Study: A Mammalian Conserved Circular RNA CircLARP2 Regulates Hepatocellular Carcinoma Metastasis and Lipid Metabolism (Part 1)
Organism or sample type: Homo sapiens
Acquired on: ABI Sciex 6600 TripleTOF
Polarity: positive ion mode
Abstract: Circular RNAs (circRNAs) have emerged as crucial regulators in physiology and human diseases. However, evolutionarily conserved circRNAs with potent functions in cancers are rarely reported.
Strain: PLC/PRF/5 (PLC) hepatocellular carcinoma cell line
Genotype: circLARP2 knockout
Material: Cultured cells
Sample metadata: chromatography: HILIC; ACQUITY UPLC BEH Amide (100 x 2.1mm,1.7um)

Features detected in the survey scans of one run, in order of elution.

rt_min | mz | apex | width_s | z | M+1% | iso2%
13.20 | 251.200 | 2.1e6 | 97 | - | - | -
13.20 | 896.700 | 1.7e6 | 19 | - | - | -
13.20 | 366.139 | 1.5e6 | 7 | - | - | -
13.21 | 642.578 | 2.5e7 | 6 | 1 | 46 | 11
13.21 | 801.654 | 2.4e7 | 5 | 1 | 27 | -
13.21 | 620.596 | 2.3e7 | 5 | 1 | 44 | -
13.21 | 898.665 | 5.1e6 | 9 | 1 | 48 | -
13.21 | 584.576 | 5.0e6 | 7 | 1 | 59 | -
13.21 | 892.677 | 3.0e6 | 8 | 1 | 65 | -
13.21 | 1262.169 | 2.6e6 | 5 | 1 | 80 | -
13.21 | 658.552 | 2.5e6 | 6 | - | - | -
13.21 | 920.708 | 1.8e6 | 12 | - | - | -
13.25 | 846.672 | 2.1e7 | 11 | 1 | 60 | 11
13.25 | 960.733 | 2.1e7 | 7 | 1 | 61 | 23
13.25 | 982.715 | 2.1e7 | 5 | 1 | 52 | 20
13.25 | 618.617 | 1.3e7 | 7 | 1 | 45 | 13
13.25 | 942.723 | 1.3e7 | 7 | 1 | 52 | 19
13.25 | 669.544 | 4.9e6 | 8 | - | - | -
13.25 | 858.683 | 4.7e6 | 13 | 1 | 19 | -
13.25 | 385.273 | 2.2e6 | 9 | - | - | -
13.26 | 849.682 | 2.5e7 | 7 | 1 | 54 | -
13.26 | 668.653 | 4.2e6 | 7 | 1 | 46 | -
13.26 | 1225.826 | 4.1e6 | 5 | 1 | 71 | 30
13.26 | 675.532 | 2.2e6 | 10 | 1 | 53 | -
13.26 | 790.622 | 1.5e6 | 16 | - | - | -
13.28 | 848.644 | 6.2e6 | 12 | - | - | -
13.28 | 796.618 | 3.6e6 | 13 | 1 | 51 | -
13.28 | 992.758 | 3.6e6 | 7 | 1 | 80 | 24
13.28 | 878.657 | 2.6e6 | 9 | 1 | 73 | -
13.28 | 1014.740 | 2.4e6 | 6 | 1 | 61 | -
13.29 | 856.677 | 2.5e7 | 13 | 1 | 56 | -
13.29 | 822.632 | 1.3e7 | 15 | - | - | -
13.29 | 770.604 | 7.7e6 | 9 | 1 | 58 | -
13.29 | 1203.835 | 1.9e6 | 13 | 1 | 74 | -
13.30 | 841.717 | 2.5e6 | 9 | 1 | 48 | -
13.30 | 792.588 | 1.7e6 | 13 | 1 | 57 | -
13.30 | 591.534 | 1.6e6 | 11 | 1 | 35 | -
13.32 | 1633.340 | 1.7e6 | 8 | 1 | 87 | 62
13.33 | 833.710 | 5.2e6 | 9 | 1 | 54 | 17
13.33 | 882.693 | 3.9e6 | 15 | 1 | 52 | 19
13.33 | 764.592 | 3.5e6 | 10 | 1 | 41 | -
13.33 | 1602.357 | 2.9e6 | 6 | 1 | 105 | 69
13.33 | 783.671 | 2.3e6 | 9 | - | - | -
13.33 | 885.636 | 2.1e6 | 10 | 1 | 52 | -
13.34 | 850.666 | 1.2e7 | 8 | 1 | 59 | -
13.34 | 839.639 | 9.1e6 | 8 | 1 | 52 | 17
13.34 | 832.620 | 5.4e6 | 8 | 1 | 44 | -
13.34 | 891.654 | 3.9e6 | 10 | 1 | 44 | 15
13.34 | 1624.341 | 2.3e6 | 5 | 1 | 67 | 47
13.34 | 872.650 | 1.9e6 | 10 | 1 | 53 | -
13.36 | 1194.855 | 4.6e6 | 6 | 1 | 69 | 29
13.36 | 631.526 | 3.9e6 | 13 | - | - | -
13.38 | 827.667 | 9.5e6 | 12 | - | - | -
13.38 | 1160.821 | 6.9e6 | 6 | - | - | -
13.38 | 1222.885 | 4.9e6 | 7 | 1 | 74 | 35
13.38 | 1215.784 | 3.9e6 | 7 | 1 | 87 | 40
13.38 | 617.549 | 1.7e6 | 7 | 1 | 44 | -
13.39 | 1162.818 | 5.4e6 | 7 | 1 | 47 | 22
13.39 | 657.542 | 5.1e6 | 9 | - | - | -
13.39 | 658.649 | 2.0e6 | 6 | 1 | 45 | -
13.39 | 1144.805 | 1.6e6 | 5 | 1 | 62 | -
13.39 | 810.597 | 1.6e6 | 29 | - | - | -
13.41 | 798.633 | 7.0e6 | 10 | 1 | 47 | -
13.41 | 1184.799 | 3.4e6 | 5 | 1 | 59 | -
13.42 | 622.612 | 1.1e7 | 7 | 1 | 48 | -
13.42 | 644.594 | 4.4e6 | 8 | 1 | 48 | -
13.42 | 604.602 | 3.1e6 | 7 | - | - | -
13.42 | 782.605 | 2.7e6 | 8 | - | - | -
13.42 | 652.623 | 1.9e6 | 7 | 1 | 52 | -
13.43 | 904.715 | 2.7e6 | 10 | 1 | 64 | 24
13.45 | 1226.767 | 1.5e6 | 9 | 1 | 79 | -
13.46 | 1118.791 | 2.6e7 | 7 | 1 | 69 | 27
13.46 | 834.677 | 1.3e7 | 6 | 1 | 52 | 13
13.46 | 1174.756 | 5.1e6 | 7 | 1 | 65 | 32
13.46 | 956.738 | 4.8e6 | 12 | 1 | 63 | 20
13.46 | 618.578 | 4.5e6 | 7 | 1 | 43 | -
13.46 | 614.622 | 3.9e6 | 8 | 1 | 41 | -
13.46 | 578.586 | 2.9e6 | 6 | 1 | 51 | -
13.46 | 924.743 | 2.4e6 | 9 | 1 | 85 | 30
13.46 | 653.547 | 2.3e6 | 16 | 1 | 41 | -
13.46 | 901.675 | 1.9e6 | 12 | 1 | 62 | -
13.48 | 596.596 | 1.3e7 | 7 | 1 | 42 | 11
13.48 | 650.643 | 9.9e6 | 8 | 1 | 47 | 12
13.48 | 812.696 | 8.0e6 | 6 | - | - | -
13.48 | 1181.859 | 5.2e6 | 6 | 1 | 66 | 26
13.48 | 944.708 | 4.9e6 | 9 | 1 | 66 | -
13.48 | 655.565 | 2.6e6 | 11 | - | - | -
13.48 | 1153.828 | 2.1e6 | 7 | 1 | 63 | 24
13.48 | 615.579 | 1.9e6 | 6 | - | - | -
13.48 | 638.655 | 1.6e6 | 8 | 1 | 46 | -
13.49 | 593.597 | 1.0e7 | 7 | 1 | 47 | 10
13.49 | 830.694 | 2.6e6 | 11 | 1 | 63 | 24
13.49 | 700.621 | 1.6e6 | 7 | 1 | 52 | -
13.51 | 677.545 | 7.0e6 | 10 | 1 | 43 | -
13.51 | 310.310 | 1.8e6 | 7 | 1 | 24 | -
13.52 | 878.698 | 1.7e7 | 11 | 1 | 60 | 19
13.52 | 808.661 | 1.3e7 | 7 | 1 | 48 | -
13.52 | 824.646 | 1.1e7 | 7 | 1 | 53 | -
13.52 | 666.638 | 8.6e6 | 6 | 1 | 47 | -
13.52 | 786.680 | 7.0e6 | 7 | - | - | -
